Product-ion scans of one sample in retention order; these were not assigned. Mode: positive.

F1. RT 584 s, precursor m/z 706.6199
<masses>140.009 194.934 220.935 265.266 430.928 523.625 538.992 665.395 703.502 706.629</masses>
<heights>0.096 0.088 0.092 0.092 0.092 0.090 0.098 0.109 0.147 1.000</heights>

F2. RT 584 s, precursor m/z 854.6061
<masses>158.961 216.968 226.955 261.253 610.626 611.635 779.798 832.801 849.534 852.622</masses>
<heights>0.117 0.127 0.162 0.112 0.438 0.127 0.114 0.117 0.117 1.000</heights>

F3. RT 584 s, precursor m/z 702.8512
<masses>158.966 226.951 227.956 337.151 362.937 366.915 430.907 498.900 566.891 598.905</masses>
<heights>0.443 0.583 0.258 0.253 0.361 0.237 1.000 0.711 0.371 0.263</heights>

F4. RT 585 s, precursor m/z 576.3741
<masses>226.954 320.865 342.695 371.160 425.001 441.896 483.285 526.873 573.388 574.067</masses>
<heights>0.653 0.819 0.722 0.819 0.791 0.625 0.681 0.666 1.000 0.625</heights>

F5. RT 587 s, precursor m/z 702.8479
<masses>109.990 202.027 226.953 337.227 349.266 362.931 430.915 566.893 698.986 699.988</masses>
<heights>0.335 0.277 0.290 0.297 0.284 0.929 1.000 0.516 0.290 0.297</heights>

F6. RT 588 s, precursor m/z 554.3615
<masses>226.949 282.896 420.877 422.877 493.434 551.351 551.889 552.361 552.400 552.641</masses>
<heights>0.747 0.615 0.747 0.649 0.582 0.824 0.747 0.802 1.000 0.901</heights>

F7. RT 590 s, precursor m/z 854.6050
<masses>226.953 321.236 339.184 498.902 522.621 582.131 610.627 851.623 852.620 854.614</masses>
<heights>0.215 0.156 0.104 0.154 0.106 0.106 0.130 0.108 1.000 0.996</heights>

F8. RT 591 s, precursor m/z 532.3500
<masses>226.951 289.183 358.254 358.778 521.865 529.313 529.821 529.879 530.374 530.525</masses>
<heights>0.272 0.247 0.213 0.213 0.381 0.226 0.239 0.322 0.230 1.000</heights>

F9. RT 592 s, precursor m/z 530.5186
<masses>161.136 229.891 314.239 330.246 465.214 501.337 521.858 528.409 528.552 530.526</masses>
<heights>0.350 0.488 0.333 0.431 0.545 0.374 0.431 0.358 0.350 1.000</heights>

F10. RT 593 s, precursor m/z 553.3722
<masses>218.995 254.284 255.179 269.301 432.318 479.171 508.537 550.626 551.338 551.637</masses>
<heights>0.440 0.584 0.408 0.576 0.408 0.440 0.464 1.000 0.976 0.440</heights>

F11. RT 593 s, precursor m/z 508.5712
<masses>173.095 175.077 232.130 254.277 270.318 373.089 397.230 459.308 474.803 505.334</masses>
<heights>1.000 0.710 0.903 0.662 0.742 0.694 0.871 0.662 0.662 0.710</heights>

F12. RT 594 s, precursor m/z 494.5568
<masses>200.068 226.953 288.922 356.931 360.111 368.338 453.784 455.119 463.245 492.303</masses>
<heights>0.341 1.000 0.624 0.244 0.254 0.259 0.259 0.303 0.273 0.312</heights>

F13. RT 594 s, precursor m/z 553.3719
<masses>124.048 161.101 240.272 243.174 253.155 417.269 508.651 550.378 551.360 551.823</masses>
<heights>0.723 0.785 0.769 0.969 0.923 0.785 0.692 0.754 1.000 0.754</heights>

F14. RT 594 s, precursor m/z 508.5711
<masses>158.961 173.098 226.954 270.313 288.203 308.894 373.216 387.106 422.338 487.876</masses>
<heights>0.642 0.704 1.000 0.951 0.852 0.593 0.580 0.728 0.753 0.679</heights>

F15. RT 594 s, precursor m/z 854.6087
<masses>146.073 216.970 226.951 313.056 430.919 487.744 610.618 674.688 851.604 852.619</masses>
<heights>0.106 0.308 0.167 0.108 0.104 0.129 0.155 0.098 0.182 1.000</heights>

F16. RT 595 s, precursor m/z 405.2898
<masses>171.074 203.055 323.226 329.181 330.251 332.802 345.278 348.328 361.809 363.249</masses>
<heights>0.540 0.540 1.000 0.750 0.645 0.606 0.816 0.579 0.842 0.566</heights>

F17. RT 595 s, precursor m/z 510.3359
<masses>226.954 269.304 270.317 373.210 444.481 499.859 507.301 507.337 508.327 508.581</masses>
<heights>0.081 0.047 0.077 0.048 0.047 0.074 0.047 0.095 0.074 1.000</heights>

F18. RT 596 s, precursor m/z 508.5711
<masses>232.127 256.262 279.130 304.898 306.901 464.063 499.862 500.364 506.324 506.575</masses>
<heights>0.491 1.000 0.437 0.420 0.518 0.589 0.661 0.544 0.893 0.643</heights>

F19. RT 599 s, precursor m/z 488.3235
<masses>179.065 201.046 329.214 352.906 424.172 445.857 451.739 485.355 485.785 486.508</masses>
<heights>0.505 0.548 0.591 1.000 0.538 0.538 0.516 0.559 0.860 0.538</heights>

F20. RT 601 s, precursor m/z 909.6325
<masses>158.964 226.952 430.906 498.890 523.606 630.251 706.632 711.144 905.542 906.532</masses>
<heights>0.222 1.000 0.196 0.156 0.202 0.187 0.196 0.170 0.210 0.190</heights>

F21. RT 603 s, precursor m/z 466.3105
<masses>226.952 288.920 329.253 333.241 377.152 401.271 431.751 463.348 464.322 466.317</masses>
<heights>0.070 0.075 0.095 0.070 0.075 0.090 0.084 0.119 0.087 1.000</heights>

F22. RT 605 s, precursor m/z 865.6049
<masses>158.961 226.953 311.294 319.152 357.047 371.138 474.326 693.759 837.418 861.671</masses>
<heights>0.448 1.000 0.458 0.469 0.469 0.500 0.552 0.469 0.552 0.552</heights>

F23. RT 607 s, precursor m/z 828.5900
<masses>145.101 214.966 215.166 291.160 362.926 584.609 612.653 793.163 826.607 826.745</masses>
<heights>0.105 0.133 0.105 0.103 0.173 0.189 0.111 0.114 1.000 0.114</heights>

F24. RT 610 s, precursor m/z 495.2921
<masses>226.951 270.312 288.922 362.924 388.658 413.265 430.921 453.780 456.833 473.319</masses>
<heights>1.000 0.191 0.231 0.428 0.142 0.191 0.261 0.172 0.196 0.188</heights>

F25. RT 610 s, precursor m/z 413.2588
<masses>206.975 214.044 223.242 278.908 295.031 301.141 302.142 410.474 411.186 411.475</masses>
<heights>0.443 0.452 0.593 0.425 0.425 1.000 0.487 0.708 0.478 0.974</heights>

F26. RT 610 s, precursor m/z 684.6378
<masses>247.240 264.269 265.246 265.267 282.279 283.278 293.208 300.290 666.639 667.748</masses>
<heights>0.329 0.607 0.443 0.418 1.000 0.378 0.448 0.796 0.612 0.304</heights>

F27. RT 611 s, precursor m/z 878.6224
<masses>200.953 214.971 215.143 223.019 226.952 410.471 508.574 622.634 636.643 665.695</masses>
<heights>0.415 0.784 0.441 0.432 1.000 0.784 0.469 0.576 0.865 0.450</heights>

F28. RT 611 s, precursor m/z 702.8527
<masses>158.963 226.952 235.130 362.935 430.913 431.913 432.917 498.908 566.886 699.565</masses>
<heights>0.515 1.000 0.273 0.370 0.599 0.249 0.229 0.249 0.300 0.239</heights>

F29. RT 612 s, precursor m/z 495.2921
<masses>124.079 226.952 288.923 294.940 357.140 362.928 368.215 374.235 493.287 493.361</masses>
<heights>0.145 1.000 0.136 0.188 0.169 0.155 0.131 0.131 0.145 0.152</heights>

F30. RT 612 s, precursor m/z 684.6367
<masses>156.144 226.951 264.270 265.260 282.276 293.210 300.289 413.263 666.639 681.715</masses>
<heights>0.354 0.536 1.000 0.503 0.696 0.575 0.464 0.492 0.796 0.304</heights>

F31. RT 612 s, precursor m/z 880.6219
<masses>226.953 362.931 413.264 451.373 494.563 495.303 495.572 634.644 636.645 878.634</masses>
<heights>0.279 0.121 0.117 0.378 0.107 0.422 0.117 0.119 0.136 1.000</heights>

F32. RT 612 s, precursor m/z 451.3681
<masses>178.991 228.232 230.236 255.145 259.031 372.167 413.267 435.157 448.404 448.771</masses>
<heights>0.351 0.851 0.388 0.306 0.343 0.440 1.000 0.321 0.306 0.276</heights>

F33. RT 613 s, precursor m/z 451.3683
<masses>133.105 184.886 201.196 228.226 301.177 382.305 413.265 414.265 434.252 449.238</masses>
<heights>0.395 0.387 0.395 0.429 0.395 0.395 1.000 0.420 0.403 0.387</heights>

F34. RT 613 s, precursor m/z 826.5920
<masses>136.055 215.987 216.971 226.949 430.917 488.891 585.610 612.637 613.639 826.603</masses>
<heights>0.062 0.065 0.096 0.094 0.076 0.061 0.080 0.111 0.068 1.000</heights>

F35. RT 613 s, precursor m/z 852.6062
<masses>214.970 226.948 227.103 343.247 430.910 523.579 610.632 611.628 612.651 850.926</masses>
<heights>0.739 0.839 0.416 0.384 0.592 0.408 1.000 0.469 0.484 0.408</heights>

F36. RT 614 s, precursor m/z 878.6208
<masses>132.985 135.001 135.080 214.965 226.951 398.811 430.902 451.377 511.923 636.641</masses>
<heights>0.588 0.600 0.565 0.577 0.953 0.577 0.753 0.823 0.600 1.000</heights>

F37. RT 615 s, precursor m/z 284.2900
<masses>121.030 135.082 136.932 157.015 158.966 177.111 216.930 251.994 261.896 284.294</masses>
<heights>0.054 0.038 0.041 0.038 0.042 0.044 0.038 0.041 0.039 1.000</heights>

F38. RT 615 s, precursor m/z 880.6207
<masses>150.023 164.083 226.943 452.365 516.513 636.641 637.630 773.446 815.530 878.636</masses>
<heights>0.132 0.100 0.194 0.103 0.108 0.160 0.146 0.141 0.160 1.000</heights>

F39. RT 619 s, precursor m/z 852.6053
<masses>215.029 226.952 228.956 244.997 349.227 362.920 568.880 610.628 786.831 819.450</masses>
<heights>0.412 0.684 0.278 0.476 0.289 0.380 0.273 1.000 0.316 0.289</heights>

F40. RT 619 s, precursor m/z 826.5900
<masses>214.967 216.968 226.950 288.917 303.319 584.606 585.614 612.668 619.361 823.542</masses>
<heights>0.459 0.684 0.910 0.617 0.413 1.000 0.579 0.428 0.413 0.413</heights>

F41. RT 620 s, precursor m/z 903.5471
<masses>226.951 362.927 498.906 519.228 520.249 575.264 576.263 607.278 661.301 662.306</masses>
<heights>0.465 0.400 0.280 0.318 0.360 0.665 0.370 0.292 1.000 0.392</heights>

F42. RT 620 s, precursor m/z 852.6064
<masses>135.075 158.964 164.083 200.967 214.969 226.950 448.871 610.626 611.630 638.654</masses>
<heights>0.412 0.605 0.420 0.454 0.697 0.924 0.512 1.000 0.487 0.697</heights>

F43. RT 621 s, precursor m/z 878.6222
<masses>131.049 200.961 226.953 227.013 243.002 604.777 636.644 636.967 638.656 664.690</masses>
<heights>0.535 0.819 0.717 0.515 0.515 0.627 1.000 0.636 0.556 0.667</heights>

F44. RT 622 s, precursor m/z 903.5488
<masses>226.951 362.925 430.916 519.237 521.256 575.267 576.267 661.302 662.306 901.552</masses>
<heights>0.732 0.305 0.300 0.354 0.298 1.000 0.283 0.656 0.324 0.261</heights>

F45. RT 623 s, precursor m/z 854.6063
<masses>135.080 158.959 191.107 216.971 226.951 610.621 611.628 719.656 852.622 852.771</masses>
<heights>0.081 0.121 0.072 0.250 0.084 0.179 0.084 0.081 1.000 0.084</heights>

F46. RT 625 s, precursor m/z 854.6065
<masses>136.052 158.965 214.969 226.952 409.338 610.628 611.634 638.651 852.620 854.618</masses>
<heights>0.116 0.107 0.124 0.184 0.068 0.190 0.137 0.096 1.000 0.835</heights>

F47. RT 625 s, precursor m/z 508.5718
<masses>164.999 171.064 220.024 226.956 240.268 256.300 302.968 306.897 339.195 371.173</masses>
<heights>0.536 0.536 0.524 1.000 0.583 0.619 0.619 0.678 0.631 0.583</heights>

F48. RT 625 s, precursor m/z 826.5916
<masses>214.971 216.967 226.950 498.914 584.614 585.614 612.643 823.707 824.658 826.603</masses>
<heights>0.153 0.152 0.221 0.097 0.198 0.135 0.133 0.107 0.102 1.000</heights>

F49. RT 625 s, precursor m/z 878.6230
<masses>136.097 216.962 217.965 245.001 430.907 636.639 637.633 875.610 876.609 878.633</masses>
<heights>0.107 0.121 0.109 0.148 0.210 0.113 0.132 0.130 0.198 1.000</heights>

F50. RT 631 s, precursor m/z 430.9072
<masses>158.965 174.959 226.952 227.955 228.954 297.054 362.920 411.360 428.235 429.316</masses>
<heights>0.224 0.067 1.000 0.099 0.059 0.057 0.071 0.057 0.076 0.199</heights>

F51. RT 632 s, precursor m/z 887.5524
<masses>226.950 294.938 575.261 593.272 593.290 608.264 827.547 828.553 884.650 885.537</masses>
<heights>1.000 0.481 0.442 0.506 0.462 0.410 0.378 0.468 0.680 0.378</heights>

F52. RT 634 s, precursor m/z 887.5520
<masses>226.951 473.234 494.577 514.885 515.240 575.265 593.278 827.550 884.750 885.593</masses>
<heights>1.000 0.507 0.291 0.315 0.547 0.369 0.296 0.335 0.296 0.547</heights>

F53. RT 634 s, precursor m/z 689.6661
<masses>214.151 226.950 361.271 430.903 438.496 667.637 686.433 686.646 687.442 689.676</masses>
<heights>0.180 0.180 0.203 0.274 0.256 0.237 0.308 0.387 0.177 1.000</heights>

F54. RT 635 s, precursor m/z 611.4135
<masses>173.155 226.953 406.927 574.232 577.891 590.880 608.752 609.395 609.449 611.422</masses>
<heights>0.043 0.046 0.029 0.031 0.029 0.031 0.031 0.042 0.041 1.000</heights>

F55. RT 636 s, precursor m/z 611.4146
<masses>174.158 175.038 204.967 226.952 497.276 601.434 608.934 609.377 609.455 611.424</masses>
<heights>0.026 0.030 0.027 0.041 0.043 0.028 0.030 0.033 0.031 1.000</heights>

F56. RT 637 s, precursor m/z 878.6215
<masses>200.953 214.969 226.948 242.995 430.913 434.882 636.644 637.653 797.180 878.634</masses>
<heights>0.162 0.181 0.168 0.189 0.170 0.168 0.295 0.277 0.154 1.000</heights>

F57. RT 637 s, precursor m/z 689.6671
<masses>213.054 228.130 278.180 288.936 465.319 636.650 686.657 686.699 687.547 687.660</masses>
<heights>0.415 0.534 0.407 0.441 0.678 0.424 1.000 0.534 0.525 0.551</heights>

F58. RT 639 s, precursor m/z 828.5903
<masses>136.055 226.950 362.945 393.944 405.847 522.595 584.608 585.613 634.863 826.606</masses>
<heights>0.078 0.234 0.144 0.066 0.065 0.097 0.140 0.086 0.068 1.000</heights>

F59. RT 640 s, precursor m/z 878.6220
<masses>216.967 226.952 336.927 362.923 522.596 636.647 637.651 664.684 876.474 878.634</masses>
<heights>0.103 0.185 0.113 0.141 0.151 0.197 0.128 0.116 0.106 1.000</heights>

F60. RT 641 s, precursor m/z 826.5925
<masses>214.966 215.977 226.949 353.048 584.400 584.611 585.609 689.620 824.576 826.603</masses>
<heights>0.100 0.049 0.083 0.051 0.057 0.075 0.094 0.051 0.060 1.000</heights>

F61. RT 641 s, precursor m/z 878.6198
<masses>158.963 200.950 226.948 242.999 362.925 521.525 523.586 636.636 637.642 878.633</masses>
<heights>0.157 0.193 0.134 0.134 0.119 0.136 0.123 0.240 0.201 1.000</heights>

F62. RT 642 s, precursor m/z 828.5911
<masses>136.063 214.967 216.965 226.955 420.894 584.606 585.620 612.640 825.543 826.603</masses>
<heights>0.074 0.080 0.203 0.203 0.118 0.208 0.089 0.139 0.091 1.000</heights>

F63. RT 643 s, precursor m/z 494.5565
<masses>109.092 158.966 226.950 268.299 271.324 288.922 357.140 430.909 471.793 471.823</masses>
<heights>0.283 0.329 1.000 0.322 0.283 0.474 0.349 0.296 0.290 0.309</heights>

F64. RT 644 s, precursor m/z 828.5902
<masses>158.963 214.967 226.949 301.139 584.613 585.622 613.657 825.598 826.603 828.603</masses>
<heights>0.068 0.081 0.105 0.062 0.296 0.074 0.073 0.076 1.000 0.991</heights>

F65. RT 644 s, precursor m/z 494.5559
<masses>158.967 225.130 226.952 242.279 359.136 362.919 381.281 430.903 431.812 451.374</masses>
<heights>0.290 0.160 1.000 0.175 0.167 0.230 0.138 0.234 0.182 0.242</heights>

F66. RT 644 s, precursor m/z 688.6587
<masses>226.949 242.919 280.261 284.287 551.116 666.641 670.727 685.443 685.648 686.642</masses>
<heights>1.000 0.543 0.562 0.743 0.657 0.762 0.562 0.610 0.610 0.610</heights>

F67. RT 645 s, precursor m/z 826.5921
<masses>214.969 226.952 243.001 244.999 584.615 613.646 688.625 692.844 822.734 823.557</masses>
<heights>0.608 0.949 0.486 0.486 1.000 0.514 0.710 0.384 0.449 0.391</heights>

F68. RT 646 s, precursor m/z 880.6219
<masses>214.966 226.951 243.000 244.995 333.964 523.602 636.644 877.384 878.635 880.634</masses>
<heights>0.145 0.390 0.110 0.089 0.089 0.161 0.089 0.096 1.000 0.956</heights>

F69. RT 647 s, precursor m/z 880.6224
<masses>136.054 214.968 226.951 544.456 636.633 637.642 638.647 812.327 878.636 880.634</masses>
<heights>0.067 0.097 0.095 0.070 0.088 0.101 0.088 0.068 0.695 1.000</heights>

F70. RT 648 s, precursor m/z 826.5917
<masses>158.964 214.973 216.972 226.948 362.930 584.613 688.600 824.548 824.590 824.747</masses>
<heights>0.411 0.372 0.583 0.439 0.322 1.000 0.333 0.322 0.283 0.394</heights>

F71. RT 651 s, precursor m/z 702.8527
<masses>158.962 226.951 294.938 362.931 430.915 431.925 498.903 566.884 698.975 699.474</masses>
<heights>0.205 0.709 0.149 0.390 1.000 0.126 0.289 0.361 0.168 0.151</heights>

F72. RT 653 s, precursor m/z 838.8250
<masses>149.129 200.136 226.950 423.311 430.914 566.886 634.886 702.876 770.858 808.000</masses>
<heights>0.096 0.096 1.000 0.098 0.220 0.260 0.147 0.186 0.159 0.109</heights>

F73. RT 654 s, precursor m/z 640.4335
<masses>214.158 226.953 248.177 365.109 500.901 503.149 547.390 628.322 637.344 638.447</masses>
<heights>0.819 0.916 0.699 0.615 0.627 0.627 0.687 0.627 0.711 1.000</heights>

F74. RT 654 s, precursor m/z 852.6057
<masses>214.971 226.954 243.003 341.163 438.499 610.630 611.635 638.645 718.624 850.627</masses>
<heights>0.390 0.323 0.415 0.282 0.836 1.000 0.595 0.323 0.333 0.323</heights>

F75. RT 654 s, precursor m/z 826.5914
<masses>214.970 216.965 455.269 584.615 585.622 612.640 613.642 689.620 823.527 826.603</masses>
<heights>0.114 0.102 0.055 0.103 0.087 0.072 0.072 0.100 0.052 1.000</heights>

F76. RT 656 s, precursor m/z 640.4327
<masses>226.954 246.165 290.188 302.231 357.363 359.261 371.160 569.910 637.974 638.465</masses>
<heights>0.524 0.514 0.505 0.486 0.505 0.486 0.598 0.570 0.935 1.000</heights>

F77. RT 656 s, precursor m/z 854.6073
<masses>226.948 434.886 610.624 611.622 612.639 638.654 851.597 852.619 852.729 854.618</masses>
<heights>0.089 0.066 0.101 0.131 0.094 0.145 0.062 0.913 0.058 1.000</heights>

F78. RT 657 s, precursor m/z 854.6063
<masses>214.971 226.953 243.001 245.002 362.929 438.501 610.626 718.637 851.612 852.622</masses>
<heights>0.060 0.094 0.060 0.050 0.051 0.082 0.075 0.064 0.107 1.000</heights>

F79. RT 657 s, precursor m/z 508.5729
<masses>226.952 256.267 256.309 266.843 306.896 336.186 371.153 374.169 506.538 508.580</masses>
<heights>0.078 0.086 0.072 0.069 0.101 0.070 0.083 0.067 0.083 1.000</heights>

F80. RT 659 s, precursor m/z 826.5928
<masses>144.079 158.965 160.075 214.969 216.967 226.950 430.899 584.614 612.636 688.621</masses>
<heights>0.251 0.333 0.266 0.372 0.377 0.556 0.324 1.000 0.522 0.362</heights>

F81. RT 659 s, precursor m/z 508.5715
<masses>155.064 158.966 184.894 304.078 304.891 371.790 393.309 438.201 439.149 506.565</masses>
<heights>0.981 0.846 1.000 0.808 0.923 0.808 0.866 0.885 0.846 0.846</heights>

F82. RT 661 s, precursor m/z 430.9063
<masses>58.074 158.964 226.952 227.956 252.877 253.257 294.942 362.922 389.287 429.325</masses>
<heights>0.051 0.234 1.000 0.119 0.046 0.040 0.073 0.071 0.041 0.123</heights>

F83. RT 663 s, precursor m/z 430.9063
<masses>158.965 159.972 184.889 226.951 294.948 320.865 362.928 370.790 428.348 429.174</masses>
<heights>0.119 0.076 0.132 1.000 0.098 0.076 0.203 0.084 0.083 0.160</heights>

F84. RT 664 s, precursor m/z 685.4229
<masses>239.255 243.938 264.264 276.778 282.278 584.470 619.533 664.620 666.725 683.432</masses>
<heights>0.581 0.605 0.547 0.663 1.000 0.558 0.547 0.558 0.581 0.907</heights>

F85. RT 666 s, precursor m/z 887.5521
<masses>226.952 243.943 362.924 430.906 515.242 534.268 593.283 827.549 828.543 885.569</masses>
<heights>0.343 0.307 0.239 0.272 0.424 0.269 0.265 1.000 0.576 0.485</heights>

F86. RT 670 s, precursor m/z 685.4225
<masses>158.963 226.949 257.160 261.155 277.175 348.216 666.631 673.550 683.426 683.675</masses>
<heights>0.621 0.916 0.715 0.516 0.568 0.537 0.505 0.568 0.874 1.000</heights>

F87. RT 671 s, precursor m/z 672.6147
<masses>142.944 362.926 430.905 448.365 640.436 669.465 669.963 670.468 670.967 672.621</masses>
<heights>0.125 0.188 0.138 0.104 0.233 0.703 1.000 0.492 0.278 0.496</heights>

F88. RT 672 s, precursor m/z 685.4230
<masses>185.134 226.952 265.256 282.281 300.296 362.278 429.219 514.415 683.433 685.433</masses>
<heights>0.120 0.174 0.123 0.125 0.125 0.172 0.120 0.130 0.332 1.000</heights>

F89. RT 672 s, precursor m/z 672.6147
<masses>122.057 226.957 246.121 433.277 566.912 608.885 641.454 669.463 669.965 670.472</masses>
<heights>0.085 0.132 0.075 0.082 0.099 0.133 0.075 1.000 0.695 0.308</heights>

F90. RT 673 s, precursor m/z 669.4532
<masses>158.962 226.952 272.191 362.927 430.917 498.900 530.840 666.663 666.987 667.397</masses>
<heights>0.832 0.815 0.332 0.968 1.000 0.532 0.348 0.332 0.538 0.380</heights>

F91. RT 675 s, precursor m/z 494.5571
<masses>84.112 159.001 188.148 201.916 227.008 271.209 358.231 363.012 386.282 395.316</masses>
<heights>0.176 0.554 0.257 0.216 1.000 0.180 0.194 0.306 0.248 0.203</heights>

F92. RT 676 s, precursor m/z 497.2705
<masses>159.039 227.060 235.248 257.210 295.080 363.103 431.133 463.500 494.803 495.580</masses>
<heights>0.236 1.000 0.093 0.092 0.143 0.206 0.101 0.101 0.674 0.217</heights>

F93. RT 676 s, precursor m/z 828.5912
<masses>215.073 227.059 227.095 245.120 252.995 431.117 584.893 825.942 826.016 827.002</masses>
<heights>0.076 0.079 0.055 0.054 0.068 0.055 0.130 0.094 0.065 1.000</heights>

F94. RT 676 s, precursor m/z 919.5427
<masses>227.058 503.485 539.528 565.514 621.610 683.613 815.939 832.944 833.961 901.972</masses>
<heights>1.000 0.825 0.719 0.594 0.581 0.462 0.475 0.968 0.612 0.519</heights>

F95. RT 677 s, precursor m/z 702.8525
<masses>159.040 227.061 363.100 431.122 499.146 567.161 669.785 670.290 699.336 700.300</masses>
<heights>0.410 1.000 0.316 0.621 0.241 0.306 0.164 0.223 0.162 0.095</heights>

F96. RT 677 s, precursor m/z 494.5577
<masses>159.044 227.060 278.935 307.343 361.971 363.095 470.033 471.419 485.588 489.398</masses>
<heights>0.133 1.000 0.152 0.171 0.136 0.152 0.149 0.139 0.177 0.164</heights>

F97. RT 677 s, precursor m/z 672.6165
<masses>146.187 227.062 313.324 363.101 499.131 669.789 669.972 670.083 670.286 670.791</masses>
<heights>0.185 0.074 0.073 0.063 0.078 0.957 0.065 0.057 1.000 0.614</heights>

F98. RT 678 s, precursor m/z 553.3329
<masses>441.428 497.519 498.520 499.530 550.889</masses>
<heights>0.127 1.000 0.228 0.120 0.054</heights>

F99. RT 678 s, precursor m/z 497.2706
<masses>159.040 227.061 295.083 348.358 363.104 431.125 466.532 494.499 494.693 494.803</masses>
<heights>0.160 1.000 0.082 0.075 0.178 0.157 0.076 0.070 0.075 0.882</heights>

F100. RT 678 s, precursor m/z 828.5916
<masses>215.074 217.075 227.062 571.774 584.902 585.894 612.934 826.075 826.919 827.004</masses>
<heights>0.080 0.066 0.088 0.042 0.139 0.072 0.087 0.056 0.058 1.000</heights>

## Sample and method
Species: Cyanobacteria
Mass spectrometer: maXis
Preparation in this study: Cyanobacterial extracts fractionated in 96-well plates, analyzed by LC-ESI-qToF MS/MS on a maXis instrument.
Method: LC-ESI-qToF MS/MS, maXis
Project: Cyanobacteria
MassIVE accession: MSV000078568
